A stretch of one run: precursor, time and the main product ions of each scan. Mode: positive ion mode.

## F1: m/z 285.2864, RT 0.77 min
strong	97.100	101.058	103.073	111.118	117.092	123.119	131.106	135.121	139.111	149.131	153.130	160.138	167.144	173.159	181.159	187.172	195.174	201.185

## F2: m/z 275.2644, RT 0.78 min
strong	257.246
weak	103.076	109.102	117.082	131.103	131.128	137.133	139.112	153.126	173.153	207.153	215.201	239.233	258.148	258.252

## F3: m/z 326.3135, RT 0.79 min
strong	285.278	286.282	303.288
weak	97.100	103.073	109.102	131.108	143.108	179.176	205.188	215.203	229.217	241.222	249.255	267.267	268.272	304.288	317.305

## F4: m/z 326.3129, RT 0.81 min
strong	285.279	303.288
weak	95.086	109.099	131.104	165.163	199.177	215.202	249.259	250.261	267.265	268.270	286.283	304.289

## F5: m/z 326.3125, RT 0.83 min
strong	285.279	303.287
weak	95.086	96.087	109.101	125.137	141.163	149.129	171.142	195.176	249.254	267.267	268.268	286.284	287.289	304.293	317.302	318.298

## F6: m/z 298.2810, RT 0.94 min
strong	257.247	275.257
weak	103.075	109.101	123.118	137.131	181.156	221.225	239.235	240.239	258.250	276.259	289.276

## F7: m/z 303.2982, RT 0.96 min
strong	285.281	286.284
weak	105.076	107.088	119.096	136.122	159.135	165.092	196.177	202.960	207.059	215.191	224.047	231.032	245.064	257.238	265.253	282.879

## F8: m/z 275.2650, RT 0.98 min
strong	257.247	258.254
weak	108.091	135.948	136.112	139.111	145.120	159.146	163.149	166.918	167.909	181.160	192.957	201.184	230.126	265.088	266.086	273.186

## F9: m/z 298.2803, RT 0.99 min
strong	257.248	258.250	275.259
weak	95.085	103.075	109.101	123.116	131.106	137.132	159.137	187.168	239.237	240.242	276.262

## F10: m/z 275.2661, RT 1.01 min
strong	257.247
weak	99.991	103.072	104.077	111.086	117.086	135.122	140.914	144.818	146.128	153.132	159.139	181.083	181.158	191.178	230.000	247.089	258.248

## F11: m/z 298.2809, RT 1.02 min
strong	257.247	275.259
weak	95.085	103.075	109.102	111.117	131.106	137.133	159.141	219.207	239.237	240.240	258.251	276.265

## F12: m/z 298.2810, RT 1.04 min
strong	257.248	258.249	275.258
weak	95.085	97.103	103.075	109.101	117.088	121.100	123.118	149.131	201.185	221.231	239.237	240.240	259.251	276.261

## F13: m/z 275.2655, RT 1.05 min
strong	257.247
weak	89.057	103.077	117.092	125.096	125.135	128.960	139.109	167.144	173.153	181.050	185.148	187.168	195.215	219.206	220.148	258.250	273.222

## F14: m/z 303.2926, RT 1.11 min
strong	285.279	286.279	303.289
weak	99.041	99.965	101.067	102.065	103.076	117.091	135.115	159.135	173.155	201.183	216.204	233.219	261.108	265.249	266.253

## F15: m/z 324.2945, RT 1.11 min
strong	285.280
weak	95.088	109.102	137.132	153.158	173.156	247.238	249.258	267.267	268.264	286.283	303.289	317.308

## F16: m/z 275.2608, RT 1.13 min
strong	257.247
weak	97.062	103.079	112.115	115.032	117.092	135.112	163.148	171.082	173.156	177.166	187.172	201.183	210.195	241.168	243.163	258.248	275.257

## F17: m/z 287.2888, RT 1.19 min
strong	103.074	285.278
weak	95.086	101.059	117.090	125.094	131.109	132.109	135.118	139.111	145.120	153.128	173.152	191.169	201.185	205.176	215.198	265.257

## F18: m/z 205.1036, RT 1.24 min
strong	115.051	118.065	188.071
weak	106.936	116.056	117.056	127.955	130.066	143.069	144.082	146.061	153.062	159.093	163.939	167.059	181.954	189.074	194.990

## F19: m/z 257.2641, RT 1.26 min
strong	103.074	109.101	117.091	121.100	131.106	145.125	163.147	205.180
weak	97.065	111.115	135.118	149.132	150.135	173.152	187.168	201.185	213.927	219.205

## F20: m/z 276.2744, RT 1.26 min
strong	257.247
weak	103.076	104.081	109.098	115.073	117.087	125.096	149.031	153.128	169.202	177.160	191.169	201.183	213.921	219.211	237.232	258.250	259.258

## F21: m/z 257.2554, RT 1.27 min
strong	101.060	103.075	111.080	117.091	121.103	125.096	139.115	149.133	153.127	163.148	167.144	173.152	187.167	219.208	237.217
weak	93.069	109.103	154.134

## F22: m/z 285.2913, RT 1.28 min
strong	103.075	111.077	111.116	117.093	123.116	125.098	131.107	145.118	149.136	153.126	163.148	167.141	177.167	201.182	209.189	220.198	243.231	247.239

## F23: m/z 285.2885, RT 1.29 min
strong	103.075	111.118	117.090	121.101	125.097	131.107	135.117	149.134	159.136	167.142	173.152	201.185	215.205	229.218	243.230	247.239	248.246	265.250

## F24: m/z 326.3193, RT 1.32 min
strong	285.279	286.283	303.290
weak	97.101	109.100	111.117	117.090	137.132	151.152	191.177	209.189	265.250	267.267	268.270	287.283	304.295

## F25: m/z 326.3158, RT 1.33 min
strong	285.278	303.288
weak	95.086	111.117	159.138	187.168	215.199	229.215	265.256	267.268	268.272	286.283	287.285	304.294	317.305

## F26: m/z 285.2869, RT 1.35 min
strong	95.086	101.058	103.076	109.101	111.080	115.077	121.099	135.115	139.113	145.121	149.134	153.128	173.153	187.167	201.186	215.203	247.241	265.253

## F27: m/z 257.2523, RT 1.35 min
strong	97.102	103.076	107.086	117.091	121.102	125.096	135.115	139.111	145.124	173.154	215.204
weak	111.081	153.128	159.138	171.138	201.186	205.173	219.206

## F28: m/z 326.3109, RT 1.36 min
strong	285.279	303.289
weak	97.103	103.074	109.101	121.101	123.115	131.107	137.132	139.111	195.176	215.201	265.252	267.266	268.273	286.281	287.281	304.295

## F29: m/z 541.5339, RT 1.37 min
strong	239.238	257.247	267.269	268.272	275.265	285.280	303.288
weak	109.105	111.119	137.132	169.199	240.239	250.267	265.252	266.264	286.284	498.504	507.488

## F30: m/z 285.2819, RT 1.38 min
strong	285.280
weak	97.102	103.075	111.081	125.097	131.106	135.116	139.114	153.127	173.153	195.177	201.184	205.181	215.199	233.209	243.233	247.242	265.253

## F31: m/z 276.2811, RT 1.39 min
strong	257.246	258.248
weak	93.071	103.076	109.103	112.081	121.030	121.102	123.115	139.048	143.105	145.120	181.165	183.038	187.171	209.190	221.226	259.253

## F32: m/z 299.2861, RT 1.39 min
strong	257.248	275.258
weak	95.084	103.074	109.102	117.090	123.115	239.237	240.239	258.250	276.263

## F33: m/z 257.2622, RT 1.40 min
strong	97.101	101.059	103.075	117.091	131.106	139.112	173.152	187.171	219.208
weak	95.085	109.101	121.100	125.095	129.092	135.115	143.107	159.137	201.186

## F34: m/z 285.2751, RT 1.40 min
strong	285.279
weak	103.077	115.075	121.100	123.114	125.096	131.108	149.132	153.127	159.139	167.145	191.179	201.184	215.203	219.195	229.215	243.232	265.254

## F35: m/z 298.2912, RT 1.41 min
strong	257.248	275.258
weak	95.085	97.099	103.075	109.101	123.116	137.134	159.137	221.224	239.236	258.251	276.261

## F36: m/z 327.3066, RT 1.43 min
strong	285.278	303.289
weak	95.088	109.099	110.105	111.116	123.118	125.096	137.134	167.147	250.256	267.268	268.269	286.282	287.279	304.298	317.302	318.305

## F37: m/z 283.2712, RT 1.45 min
strong	103.076	107.086	111.117	117.090	121.105	125.095	131.107	135.117	139.115	149.133	159.136	163.150	187.166	229.216	243.233	247.241	265.254	283.275

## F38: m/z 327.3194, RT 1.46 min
strong	285.279	286.280
weak	103.074	109.100	117.094	121.098	125.100	131.109	153.128	173.151	181.160	229.218	249.254	267.267	268.270	269.269	303.290	304.293

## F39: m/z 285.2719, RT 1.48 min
strong	97.066	103.074	111.078	117.091	121.098	135.115	140.112	145.122	149.130	153.126	159.137	173.153	177.166	201.186	205.197	215.197	229.217	247.237

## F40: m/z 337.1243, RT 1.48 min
strong	83.869	113.064	187.169	239.235	257.250	276.195	279.073	279.228	288.262	319.293	335.126

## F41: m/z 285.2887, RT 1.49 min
strong	97.064	103.075	111.082	115.075	117.089	121.103	123.119	125.095	125.131	135.119	139.112	149.128	167.145	173.156	191.165	201.186	229.217	265.248

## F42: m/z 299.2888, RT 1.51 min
strong	257.247	275.258
weak	95.086	103.075	109.101	129.091	145.124	151.151	173.155	239.236	240.241	258.249	259.247	276.260	289.277

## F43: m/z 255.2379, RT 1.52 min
strong	97.099	103.074	117.091	135.116	139.110	163.148	167.142	173.158	213.920	219.208	237.220
weak	89.058	95.086	111.081	125.094	149.134	157.120	187.169

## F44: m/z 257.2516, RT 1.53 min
strong	97.101	103.074	107.085	109.100	111.080	117.091	125.094	135.118	139.111	145.121	149.133	159.132	173.149	177.157	181.156	187.168	215.203	219.217

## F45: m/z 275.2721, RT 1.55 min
strong	257.246
weak	97.066	103.079	115.076	125.139	131.107	143.108	153.118	159.135	161.100	167.142	177.971	178.919	231.927	241.186	252.932	258.251	259.113

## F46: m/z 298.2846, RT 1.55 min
strong	257.248
weak	95.084	103.074	109.102	123.115	135.119	215.205	239.236	240.241	258.252	259.255	275.258	276.260

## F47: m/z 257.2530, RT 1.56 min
strong	97.101	101.060	103.075	109.101	117.090	121.101	123.117	125.096	131.106	135.117	139.110	149.133	153.123	163.147	173.154	187.168	205.181	215.198

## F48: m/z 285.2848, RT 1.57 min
strong	103.075	109.103	111.116	117.091	121.102	125.093	137.135	153.127	157.129	159.136	163.149	167.142	173.155	191.179	201.184	215.196	243.230	265.253

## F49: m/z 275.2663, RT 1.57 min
strong	257.247
weak	103.073	129.976	131.107	163.151	173.151	177.166	187.173	189.092	213.924	219.217	221.114	232.230	237.223	256.894	258.254

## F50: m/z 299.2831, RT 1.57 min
strong	257.248	275.258
weak	109.100	137.134	159.137	221.223	239.236	240.242	258.251	259.256	276.261

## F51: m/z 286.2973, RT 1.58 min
strong	103.075	111.115	117.091	121.099	125.096	131.109	145.123	153.129	159.137	173.156	181.156	187.170	201.189	215.201	223.205	243.235
weak	163.148	247.238

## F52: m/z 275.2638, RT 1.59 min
strong	257.247
weak	101.061	103.076	117.090	131.105	137.130	149.130	153.127	159.137	173.145	187.173	188.927	190.099	213.994	219.209	237.223	258.253	259.251

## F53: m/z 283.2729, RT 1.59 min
strong	103.075	111.079	111.116	117.090	121.102	123.114	125.094	135.114	139.113	145.121	149.131	167.141	173.156	187.172	207.179	229.217	247.242	265.258

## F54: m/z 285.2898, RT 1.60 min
strong	95.084	101.059	103.075	107.085	117.090	121.102	125.095	131.107	135.118	139.110	145.122	149.133	153.128	157.123	173.153	201.184	243.232	247.240

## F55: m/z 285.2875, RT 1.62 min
strong	101.059	103.074	111.081	117.093	121.102	125.096	135.115	139.111	145.125	153.129	159.138	201.183	215.199	219.198	229.218	247.240	248.244	265.255

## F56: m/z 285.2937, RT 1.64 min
strong	103.075	107.087	109.100	115.074	131.107	135.115	145.124	159.137	163.149	167.140	173.153	181.160	187.167	191.175	201.185	229.215	247.232	265.251

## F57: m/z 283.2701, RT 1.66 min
strong	95.086	103.075	107.083	117.090	121.101	131.106	132.102	135.119	145.122	149.131	153.128	163.143	167.144	201.186	209.190	215.203	247.239	265.249

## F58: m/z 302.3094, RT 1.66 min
strong	285.279
weak	101.061	103.075	109.102	116.908	149.132	150.135	185.183	186.164	205.184	215.201	241.241	247.242	259.257	267.131	279.090	286.282	291.274

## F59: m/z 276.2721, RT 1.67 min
strong	257.247	258.251
weak	97.103	103.076	109.101	117.094	118.091	149.023	153.126	173.150	183.044	208.044	216.204	229.213	236.907	236.943	246.093	259.254

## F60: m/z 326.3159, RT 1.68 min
strong	285.279
weak	95.086	109.103	111.116	123.115	125.099	145.123	163.147	173.155	209.192	249.257	265.250	267.267	268.267	286.284	287.289	303.290	304.292

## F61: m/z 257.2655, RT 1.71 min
strong	97.100	103.075	109.100	111.079	111.118	117.089	121.101	125.095	135.116	139.112	145.124	159.135	173.154	219.209
weak	131.107	137.132	153.128	174.155

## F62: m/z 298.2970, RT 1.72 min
strong	257.247	275.258
weak	95.084	103.076	159.138	239.238	258.250	276.264

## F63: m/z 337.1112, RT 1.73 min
strong	100.040	134.003	143.139	145.074	182.981	202.088	236.849	239.241	257.249	275.260	276.257	288.852	297.318

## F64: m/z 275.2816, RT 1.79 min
strong	257.248
weak	117.093	128.070	129.091	131.105	135.116	139.107	139.145	145.120	149.116	173.074	210.195	221.114	251.206	257.305	258.251	265.214	270.243

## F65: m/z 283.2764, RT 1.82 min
strong	91.056	92.063	103.074	107.086	125.094	131.107	135.117	139.110	159.136	171.136	173.155	177.149	201.190	207.212	245.011	247.237	265.252	281.236

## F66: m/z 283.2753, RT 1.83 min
strong	95.086	107.086	111.077	117.092	123.120	149.131	153.127	159.136	167.138	173.151	177.167	187.172	191.178	205.198	209.192	215.200	247.241	248.246

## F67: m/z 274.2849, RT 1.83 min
strong	257.246
weak	95.083	117.092	131.107	146.960	153.133	163.145	165.130	173.159	188.970	209.193	215.199	216.005	227.945	240.208	255.236	258.253	271.935

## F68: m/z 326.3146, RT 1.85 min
strong	285.279	303.288
weak	95.088	103.075	109.101	111.117	123.115	131.106	137.134	145.120	153.129	187.167	195.172	201.184	267.267	268.271	286.281	304.291

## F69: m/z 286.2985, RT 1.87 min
strong	95.085	103.073	107.084	109.102	117.090	121.103	125.094	131.105	139.111	145.119	163.145	173.153	187.169	199.167	201.184	205.189	229.214	265.252

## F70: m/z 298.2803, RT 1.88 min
strong	257.248	275.258
weak	95.085	103.074	109.100	123.118	131.107	173.154	187.170	201.182	239.238	240.239	258.250	276.263

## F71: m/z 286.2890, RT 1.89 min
strong	95.085	97.099	101.061	103.077	111.114	121.101	125.097	135.116	145.122	149.131	153.125	159.135	163.148	167.141	173.155	187.171	215.202	247.229

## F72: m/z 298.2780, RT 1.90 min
strong	257.248	275.258
weak	103.073	109.102	117.090	135.116	153.125	239.237	240.239	258.252	276.264

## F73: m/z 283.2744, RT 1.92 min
strong	95.086	103.077	109.101	111.081	117.092	125.131	135.117	139.112	145.122	149.129	163.150	167.145	173.154	177.161	181.162	191.176	233.211	265.249

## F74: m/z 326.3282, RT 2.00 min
strong	267.268	285.278	286.282	303.288
weak	95.085	97.104	103.074	109.102	125.128	131.106	155.183	195.173	201.191	215.200	229.222	247.245	265.250	304.289

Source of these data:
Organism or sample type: Homo sapiens
Instrument: maXis
This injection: material: skin swab
Title: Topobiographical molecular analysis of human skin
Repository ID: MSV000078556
